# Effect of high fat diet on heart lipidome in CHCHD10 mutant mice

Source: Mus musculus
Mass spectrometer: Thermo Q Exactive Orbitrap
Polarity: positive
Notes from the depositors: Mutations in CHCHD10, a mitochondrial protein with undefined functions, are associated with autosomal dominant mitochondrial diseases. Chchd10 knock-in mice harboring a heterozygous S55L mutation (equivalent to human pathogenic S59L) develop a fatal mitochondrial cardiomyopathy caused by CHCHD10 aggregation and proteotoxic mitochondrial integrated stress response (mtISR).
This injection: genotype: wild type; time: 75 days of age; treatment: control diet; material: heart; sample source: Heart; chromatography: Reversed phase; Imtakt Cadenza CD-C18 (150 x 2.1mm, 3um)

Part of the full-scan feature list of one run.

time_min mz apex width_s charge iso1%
17.54 918.686 1.2e6 10 - -
17.54 814.533 1.0e6 6 - -
17.56 814.570 4.9e6 8 1 51
17.56 818.566 2.3e6 15 1 57
17.56 798.530 1.4e6 5 - -
17.56 576.570 1.1e6 7 - -
17.56 826.561 8.1e5 9 - -
17.58 763.546 8.2e5 5 - -
17.58 738.621 7.8e5 6 - -
17.58 388.342 7.0e5 13 - -
17.58 594.582 3.9e5 7 - -
17.60 738.504 3.5e6 7 1 40
17.60 901.579 2.2e6 11 1 45
17.60 780.589 1.2e6 8 1 64
17.60 1191.771 9.7e5 7 - -
17.60 463.332 9.6e5 7 - -
17.62 918.605 4.4e6 11 1 52
17.62 575.503 4.0e6 9 1 35
17.62 641.550 3.7e6 9 1 41
17.62 864.572 1.2e6 13 1 59
17.62 842.568 8.9e5 8 - -
17.62 704.577 7.6e5 13 - -
17.64 848.614 1.6e6 15 - -
17.66 786.481 3.4e6 14 1 58
17.66 762.543 7.9e5 11 - -
17.66 429.372 7.4e5 10 - -
17.68 749.473 3.2e6 11 - -
17.70 849.647 5.6e6 10 1 66
17.70 385.273 4.3e6 11 1 29
17.70 364.260 2.3e6 9 - -
17.70 886.629 1.9e6 17 1 79
17.71 508.282 4.4e6 13 1 29
17.71 526.292 3.7e6 11 1 26
17.71 860.543 1.5e6 11 - -
17.71 654.552 1.1e6 13 - -
17.71 747.602 1.1e6 7 - -
17.71 536.504 8.2e5 6 - -
17.73 601.518 2.6e6 13 1 48
17.73 518.493 1.3e6 10 - -
17.73 391.283 8.2e5 6 - -
